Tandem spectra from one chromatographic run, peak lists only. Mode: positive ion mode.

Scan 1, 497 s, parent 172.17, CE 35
**dominant, > 70 %** 130.893
**trace, ≤ 10 %** 125.872

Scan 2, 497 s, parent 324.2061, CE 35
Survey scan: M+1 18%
**dominant, > 70 %** 269.170
**minor, 10–30 %** 268.258
**trace, ≤ 10 %** 212.254 213.176 235.919 267.018 269.823

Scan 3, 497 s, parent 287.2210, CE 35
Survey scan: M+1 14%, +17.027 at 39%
**dominant, > 70 %** 246.155
**major, 30–70 %** 198.884 206.989
**minor, 10–30 %** 173.057 174.974 186.934 189.149 195.251 222.853 227.266 240.931 257.060 263.907 269.101

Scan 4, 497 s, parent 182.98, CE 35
**dominant, > 70 %** 141.833

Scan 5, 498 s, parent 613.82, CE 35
**dominant, > 70 %** 583.531
**major, 30–70 %** 470.008 499.036 585.472 586.121 595.614
**minor, 10–30 %** 230.947 338.345 524.916 570.406 572.211

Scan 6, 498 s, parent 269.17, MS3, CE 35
**dominant, > 70 %** 213.051
**minor, 10–30 %** 212.128
**trace, ≤ 10 %** 253.200

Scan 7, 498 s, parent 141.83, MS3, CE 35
**dominant, > 70 %** 97.901
**trace, ≤ 10 %** 113.835

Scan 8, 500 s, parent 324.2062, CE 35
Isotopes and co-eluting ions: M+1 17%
**dominant, > 70 %** 268.146
**trace, ≤ 10 %** 212.199 279.029

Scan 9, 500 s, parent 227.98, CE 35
**dominant, > 70 %** 186.954
**trace, ≤ 10 %** 209.973

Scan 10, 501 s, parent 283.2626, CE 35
**dominant, > 70 %** 265.270
**major, 30–70 %** 247.217
**minor, 10–30 %** 199.050 241.919
**trace, ≤ 10 %** 97.022 111.023 115.109 135.148 149.196 169.220 177.104 239.178 267.195 269.757

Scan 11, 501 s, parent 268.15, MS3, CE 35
**dominant, > 70 %** 212.069
**trace, ≤ 10 %** 183.974 252.157

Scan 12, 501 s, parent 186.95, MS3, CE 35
**dominant, > 70 %** 145.861
**major, 30–70 %** 114.881 124.807
**minor, 10–30 %** 142.763
**trace, ≤ 10 %** 55.591 65.751 96.873 128.959 163.895 172.194

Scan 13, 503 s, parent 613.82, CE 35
**dominant, > 70 %** 564.988 576.918
**major, 30–70 %** 550.194 567.706 570.805 579.025 584.990 586.595 594.057 596.240
**minor, 10–30 %** 186.136 532.900 585.779 595.108

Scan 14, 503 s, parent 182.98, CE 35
**dominant, > 70 %** 141.906
**trace, ≤ 10 %** 159.866

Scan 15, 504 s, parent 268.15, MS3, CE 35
**dominant, > 70 %** 212.035
**trace, ≤ 10 %** 184.063 252.192

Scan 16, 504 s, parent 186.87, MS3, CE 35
**dominant, > 70 %** 124.920 145.911
**major, 30–70 %** 115.050 142.945
**minor, 10–30 %** 85.285 96.816

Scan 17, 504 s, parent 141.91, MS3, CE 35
**dominant, > 70 %** 97.819
**trace, ≤ 10 %** 113.875

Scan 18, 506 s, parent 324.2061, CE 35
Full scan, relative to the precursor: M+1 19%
**dominant, > 70 %** 268.157
**trace, ≤ 10 %** 212.169

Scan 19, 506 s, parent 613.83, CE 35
**dominant, > 70 %** 596.365
**major, 30–70 %** 452.259 577.501 594.689
**minor, 10–30 %** 608.648

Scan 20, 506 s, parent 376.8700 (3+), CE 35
**dominant, > 70 %** 465.511
**major, 30–70 %** 456.898
**minor, 10–30 %** 365.547
**trace, ≤ 10 %** 165.995 182.984 199.966 359.610 366.392 466.574 469.097 482.103 507.952 535.222 576.171

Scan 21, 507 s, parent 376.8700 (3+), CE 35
**dominant, > 70 %** 465.378 466.006
**major, 30–70 %** 365.432 456.818
**minor, 10–30 %** 200.002 457.427
**trace, ≤ 10 %** 165.995 183.011 347.704 359.727 434.306 499.182 507.871 521.021

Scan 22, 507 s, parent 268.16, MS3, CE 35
**dominant, > 70 %** 212.065
**trace, ≤ 10 %** 184.026 252.093

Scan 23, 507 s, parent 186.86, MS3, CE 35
**dominant, > 70 %** 145.854
**major, 30–70 %** 114.813 124.851
**minor, 10–30 %** 142.899
**trace, ≤ 10 %** 96.909 128.715 135.814 141.128 156.686 163.925

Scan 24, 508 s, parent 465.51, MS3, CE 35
**dominant, > 70 %** 456.829
**minor, 10–30 %** 383.945 400.337 408.721 414.098 457.433
**trace, ≤ 10 %** 188.153 283.982 318.797 354.418 416.914 434.494

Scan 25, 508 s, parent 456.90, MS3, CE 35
**dominant, > 70 %** 448.041
**major, 30–70 %** 434.763
**minor, 10–30 %** 267.797 327.867 370.787 383.515 390.325 391.516 399.616 448.824
**trace, ≤ 10 %** 241.705 268.990 336.539 392.498

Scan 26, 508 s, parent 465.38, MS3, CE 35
**dominant, > 70 %** 457.050
**trace, ≤ 10 %** 190.182 226.174 241.736 370.945 408.403 409.065 416.933 420.004 420.849 429.668 430.280 434.185 448.327

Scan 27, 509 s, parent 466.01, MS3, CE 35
**dominant, > 70 %** 456.771
**major, 30–70 %** 457.525
**minor, 10–30 %** 408.705
**trace, ≤ 10 %** 169.094 226.210 370.880 399.492 413.223 416.772 429.875 434.312 439.213 447.707 449.410

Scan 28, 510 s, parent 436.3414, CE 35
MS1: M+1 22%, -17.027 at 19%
**dominant, > 70 %** 391.091
**trace, ≤ 10 %** 148.855 262.926 278.846 393.757 394.659 419.275

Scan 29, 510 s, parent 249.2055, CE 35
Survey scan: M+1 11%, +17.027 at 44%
**dominant, > 70 %** 172.880
**major, 30–70 %** 114.865
**minor, 10–30 %** 116.875 230.900
**trace, ≤ 10 %** 132.946 134.898 156.964 158.999 174.931 191.050 193.108 208.067 221.115 238.035

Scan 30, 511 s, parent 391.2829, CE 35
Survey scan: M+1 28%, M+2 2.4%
**dominant, > 70 %** 279.951
**major, 30–70 %** 148.986
**minor, 10–30 %** 166.924 259.756 279.020 379.675
**trace, ≤ 10 %** 121.870 150.016 168.111 216.751 260.927 261.787 345.984 354.316

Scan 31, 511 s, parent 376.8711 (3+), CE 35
**dominant, > 70 %** 465.520
**major, 30–70 %** 456.966
**minor, 10–30 %** 365.584
**trace, ≤ 10 %** 182.886 200.086 347.485 359.844 434.437 447.803 466.411 499.067 507.967 520.825 556.771

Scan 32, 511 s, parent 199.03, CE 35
**dominant, > 70 %** 110.936 158.048
**major, 30–70 %** 82.908 94.974 96.949 100.012 120.985 128.063
**minor, 10–30 %** 80.938 95.961 113.876 135.125 139.104 143.180

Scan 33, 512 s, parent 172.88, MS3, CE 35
**dominant, > 70 %** 115.006 116.897
**minor, 10–30 %** 100.596

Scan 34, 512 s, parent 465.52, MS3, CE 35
**dominant, > 70 %** 456.981
**minor, 10–30 %** 408.426
**trace, ≤ 10 %** 225.951 364.717 371.355 385.172 388.935 399.477 409.102 416.752 434.385 448.131 457.985

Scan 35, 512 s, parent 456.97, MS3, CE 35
**dominant, > 70 %** 448.119
**minor, 10–30 %** 399.423 434.403 438.970
**trace, ≤ 10 %** 189.821 319.002 328.270 370.678 390.787 392.707 408.334 430.326 439.649 448.871

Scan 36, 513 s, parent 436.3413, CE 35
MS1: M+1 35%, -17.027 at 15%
**dominant, > 70 %** 391.025
**trace, ≤ 10 %** 391.870 394.995 405.432 417.828 426.719

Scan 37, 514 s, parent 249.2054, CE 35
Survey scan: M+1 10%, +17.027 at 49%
**dominant, > 70 %** 172.915
**trace, ≤ 10 %** 116.863 133.060 135.016 158.907 174.919 191.091 193.059 203.004 221.094 225.848 230.949

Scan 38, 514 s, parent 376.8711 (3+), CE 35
**dominant, > 70 %** 465.515
**major, 30–70 %** 456.981
**minor, 10–30 %** 365.456
**trace, ≤ 10 %** 166.014 182.996 200.029 347.406 359.681 447.882 457.871 466.609 499.083 508.268 556.700

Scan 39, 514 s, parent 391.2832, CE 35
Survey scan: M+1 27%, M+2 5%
**dominant, > 70 %** 148.947 149.983 279.909
**major, 30–70 %** 167.012 379.031 382.782 385.234
**minor, 10–30 %** 113.999 167.913 363.225 364.397 375.144 380.075 381.312

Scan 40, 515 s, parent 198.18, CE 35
**dominant, > 70 %** 156.849
**major, 30–70 %** 78.990 82.996 111.055 114.064 116.083 120.968 124.853 162.051
**minor, 10–30 %** 89.866 95.063 134.983 140.109 180.113

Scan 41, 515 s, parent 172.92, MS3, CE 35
**dominant, > 70 %** 114.876 163.215
**minor, 10–30 %** 58.989 117.011

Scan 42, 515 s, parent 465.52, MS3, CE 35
**dominant, > 70 %** 456.758
**major, 30–70 %** 457.411
**minor, 10–30 %** 408.368
**trace, ≤ 10 %** 226.076 370.709 399.718 407.416 413.438 416.970 421.259 434.570 448.216 448.877 458.094

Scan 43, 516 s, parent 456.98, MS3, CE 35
**dominant, > 70 %** 447.970
**minor, 10–30 %** 306.835 370.887 399.409 433.905
**trace, ≤ 10 %** 158.042 226.079 332.458 404.409 439.331

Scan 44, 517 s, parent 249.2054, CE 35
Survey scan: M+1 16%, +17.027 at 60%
**dominant, > 70 %** 172.980
**minor, 10–30 %** 116.858
**trace, ≤ 10 %** 100.891 123.064 174.952 191.033 193.149 203.052 220.760 230.988 243.289

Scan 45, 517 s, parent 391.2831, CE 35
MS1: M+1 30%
**dominant, > 70 %** 148.961
**major, 30–70 %** 166.834 261.104 278.884 279.986 382.730
**minor, 10–30 %** 150.099 167.948 357.123 371.673
**trace, ≤ 10 %** 226.769 347.349 354.846 373.834

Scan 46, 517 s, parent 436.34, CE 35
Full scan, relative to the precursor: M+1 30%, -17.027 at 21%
**dominant, > 70 %** 391.254
**trace, ≤ 10 %** 185.211 374.232 391.986 394.051 399.773 415.372 427.722

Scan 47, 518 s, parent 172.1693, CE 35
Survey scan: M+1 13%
**dominant, > 70 %** 130.825
**minor, 10–30 %** 153.836
**trace, ≤ 10 %** 101.888 114.137 115.952 148.809

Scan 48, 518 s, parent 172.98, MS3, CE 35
**dominant, > 70 %** 116.798
**major, 30–70 %** 114.766
**minor, 10–30 %** 98.873

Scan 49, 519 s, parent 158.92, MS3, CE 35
**dominant, > 70 %** 96.903
**major, 30–70 %** 114.790
**trace, ≤ 10 %** 80.162 117.928 128.859

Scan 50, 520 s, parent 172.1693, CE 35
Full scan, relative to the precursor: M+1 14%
**dominant, > 70 %** 154.012
**major, 30–70 %** 112.842 155.058
**minor, 10–30 %** 126.015
**trace, ≤ 10 %** 114.041 136.087

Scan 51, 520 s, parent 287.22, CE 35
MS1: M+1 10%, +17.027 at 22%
**dominant, > 70 %** 269.206 282.230
**major, 30–70 %** 231.240 245.929 261.135 284.941
**minor, 10–30 %** 187.231 199.188 223.195 225.086 241.979 245.005 251.109 270.879

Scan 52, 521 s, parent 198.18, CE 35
**dominant, > 70 %** 96.991 120.962
**major, 30–70 %** 72.056 82.889 92.988 94.969
**minor, 10–30 %** 69.039 80.910 85.978 99.892 106.849 110.988 124.162 163.112

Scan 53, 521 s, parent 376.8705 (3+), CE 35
**dominant, > 70 %** 465.370
**major, 30–70 %** 456.981 465.998
**minor, 10–30 %** 200.091 365.517
**trace, ≤ 10 %** 166.015 183.013 359.737 408.921 456.334 499.214 508.063 520.855 556.449

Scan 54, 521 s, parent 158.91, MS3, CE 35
**dominant, > 70 %** 96.824
**minor, 10–30 %** 114.838
**trace, ≤ 10 %** 112.989 117.795 146.764

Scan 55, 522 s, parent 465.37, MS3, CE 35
**dominant, > 70 %** 456.944
**trace, ≤ 10 %** 190.060 226.184 350.817 399.456 408.240 409.133 416.884 422.081 439.032 448.016 457.875

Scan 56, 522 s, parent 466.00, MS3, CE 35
**dominant, > 70 %** 456.822
**minor, 10–30 %** 448.138 457.511
**trace, ≤ 10 %** 226.394 227.349 370.953 391.316 399.499 408.655 417.096 430.258 434.575 439.007 458.330

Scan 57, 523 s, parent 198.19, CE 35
**dominant, > 70 %** 83.014 97.038 106.988 110.974 156.970 180.096
**major, 30–70 %** 68.975 79.050 80.948 93.038 94.947 121.054 125.089 135.081

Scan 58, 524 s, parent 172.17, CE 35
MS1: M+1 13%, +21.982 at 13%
**dominant, > 70 %** 130.875
**trace, ≤ 10 %** 126.009 148.875 153.977 154.943 163.134

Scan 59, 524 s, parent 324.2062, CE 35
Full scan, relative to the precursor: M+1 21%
**dominant, > 70 %** 269.146
**minor, 10–30 %** 268.127
**trace, ≤ 10 %** 212.127 213.019 283.991 297.025 307.343

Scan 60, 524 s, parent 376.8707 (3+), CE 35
**dominant, > 70 %** 465.376
**major, 30–70 %** 456.979 466.090
**minor, 10–30 %** 365.404
**trace, ≤ 10 %** 182.959 199.951 347.521 359.732 366.062 408.402 458.004 499.046 507.956 520.969

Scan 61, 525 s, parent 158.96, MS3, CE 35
**dominant, > 70 %** 96.781
**minor, 10–30 %** 114.900
**trace, ≤ 10 %** 112.975 116.810 124.531 129.012 149.152

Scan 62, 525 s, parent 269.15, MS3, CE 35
**dominant, > 70 %** 213.121
**minor, 10–30 %** 212.033
**trace, ≤ 10 %** 121.031 185.235 236.354 252.980

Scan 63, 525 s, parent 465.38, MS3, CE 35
**dominant, > 70 %** 456.981
**trace, ≤ 10 %** 360.294 370.811 408.433 411.932 416.929 422.270 434.643 447.744 448.539

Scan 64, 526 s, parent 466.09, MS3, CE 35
**dominant, > 70 %** 456.977
**minor, 10–30 %** 408.408
**trace, ≤ 10 %** 211.878 226.200 302.358 352.690 354.198 364.329 399.828 435.105 448.235 449.018 457.984

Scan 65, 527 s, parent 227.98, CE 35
**dominant, > 70 %** 186.843
**trace, ≤ 10 %** 110.040 192.023 210.096

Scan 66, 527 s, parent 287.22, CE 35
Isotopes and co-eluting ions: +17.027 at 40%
**dominant, > 70 %** 269.186
**major, 30–70 %** 199.148 275.338
**minor, 10–30 %** 160.949 162.934 185.128 186.838 189.027 225.105 226.269 241.129 243.165 252.103 281.272

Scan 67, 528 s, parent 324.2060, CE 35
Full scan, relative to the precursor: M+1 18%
**dominant, > 70 %** 269.213
**minor, 10–30 %** 268.121
**trace, ≤ 10 %** 212.116 213.130 279.716 307.338

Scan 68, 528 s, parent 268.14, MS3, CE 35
**dominant, > 70 %** 212.067
**trace, ≤ 10 %** 166.134 252.193

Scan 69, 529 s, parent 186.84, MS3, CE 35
**dominant, > 70 %** 145.827
**major, 30–70 %** 124.806
**minor, 10–30 %** 96.808 114.867 135.927 142.851
**trace, ≤ 10 %** 168.995

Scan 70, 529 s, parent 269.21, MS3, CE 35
**dominant, > 70 %** 213.109
**major, 30–70 %** 212.003
**trace, ≤ 10 %** 166.120 185.052 253.250

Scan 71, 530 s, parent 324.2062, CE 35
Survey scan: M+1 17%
**dominant, > 70 %** 268.174
**trace, ≤ 10 %** 212.126

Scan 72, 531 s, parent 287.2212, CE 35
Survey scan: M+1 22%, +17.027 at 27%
**dominant, > 70 %** 231.077
**major, 30–70 %** 174.684
**minor, 10–30 %** 277.900

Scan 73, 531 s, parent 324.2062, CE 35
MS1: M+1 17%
**dominant, > 70 %** 269.168
**minor, 10–30 %** 268.196
**trace, ≤ 10 %** 213.199 307.021

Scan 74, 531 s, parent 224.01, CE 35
**dominant, > 70 %** 182.963
**major, 30–70 %** 207.015
**trace, ≤ 10 %** 193.162 195.901 207.995 218.899

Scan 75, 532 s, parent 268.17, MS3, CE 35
**dominant, > 70 %** 212.108
**trace, ≤ 10 %** 252.179

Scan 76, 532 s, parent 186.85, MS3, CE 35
**dominant, > 70 %** 145.843
**major, 30–70 %** 114.835 124.813 142.954
**minor, 10–30 %** 96.911
**trace, ≤ 10 %** 130.925 163.705

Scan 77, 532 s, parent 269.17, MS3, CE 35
**dominant, > 70 %** 213.012
**minor, 10–30 %** 212.343 253.087
**trace, ≤ 10 %** 108.746

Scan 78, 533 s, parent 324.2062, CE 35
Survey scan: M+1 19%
**dominant, > 70 %** 268.161
**trace, ≤ 10 %** 212.148

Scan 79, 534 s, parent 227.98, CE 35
**dominant, > 70 %** 186.922
**trace, ≤ 10 %** 125.129 155.186 157.172 192.216 198.158 209.130

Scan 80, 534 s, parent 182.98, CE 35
**dominant, > 70 %** 141.925
**trace, ≤ 10 %** 139.001 159.241 164.757

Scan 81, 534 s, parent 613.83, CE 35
**dominant, > 70 %** 595.559
**major, 30–70 %** 477.908 547.875 572.463
**minor, 10–30 %** 335.405 338.718 357.099 426.956 553.303 575.451
**trace, ≤ 10 %** 443.180

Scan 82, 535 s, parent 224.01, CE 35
**dominant, > 70 %** 182.839
**major, 30–70 %** 207.117
**trace, ≤ 10 %** 122.098 128.951 164.941 178.067 178.995 180.063 193.133 196.038 203.087 206.148 208.091 221.904

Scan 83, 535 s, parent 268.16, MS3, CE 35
**dominant, > 70 %** 212.043
**trace, ≤ 10 %** 252.217

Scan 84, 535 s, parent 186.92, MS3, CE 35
**dominant, > 70 %** 145.861
**major, 30–70 %** 114.780
**minor, 10–30 %** 96.635 124.855 142.875 164.010 171.882
**trace, ≤ 10 %** 128.823

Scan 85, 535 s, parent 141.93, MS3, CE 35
**dominant, > 70 %** 97.899
**trace, ≤ 10 %** 113.802

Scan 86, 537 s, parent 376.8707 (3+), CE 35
**dominant, > 70 %** 465.504
**major, 30–70 %** 457.079
**minor, 10–30 %** 200.083 365.391
**trace, ≤ 10 %** 182.967 336.975 352.877 355.959 359.778 399.978 448.501 466.478 499.554 512.039

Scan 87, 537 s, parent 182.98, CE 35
**dominant, > 70 %** 123.061
**major, 30–70 %** 139.007 165.155
**minor, 10–30 %** 104.993 113.043
**trace, ≤ 10 %** 92.867 154.975

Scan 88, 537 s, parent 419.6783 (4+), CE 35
**dominant, > 70 %** 411.269
**minor, 10–30 %** 376.245 406.765 434.402 463.515
**trace, ≤ 10 %** 269.711 377.452 378.139 408.902 428.356 504.536 543.427 560.550 595.302

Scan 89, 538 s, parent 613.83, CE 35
**dominant, > 70 %** 547.775

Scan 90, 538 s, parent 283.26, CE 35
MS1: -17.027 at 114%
**dominant, > 70 %** 265.234
**minor, 10–30 %** 199.065 242.061 247.255 253.166 260.811 262.084
**trace, ≤ 10 %** 146.906 181.186 199.946 211.197 225.218 270.994 274.727

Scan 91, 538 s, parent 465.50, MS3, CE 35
**dominant, > 70 %** 456.796
**major, 30–70 %** 457.565
**minor, 10–30 %** 408.368 447.799
**trace, ≤ 10 %** 173.132 189.810 226.262 369.899 409.039 417.359 439.908 448.555

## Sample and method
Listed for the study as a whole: food metagenome, blank sample
Instrument: LTQ-FT (Thermo Fisher Scientific)
Sample: food: Tofu; organism: food metagenome
Data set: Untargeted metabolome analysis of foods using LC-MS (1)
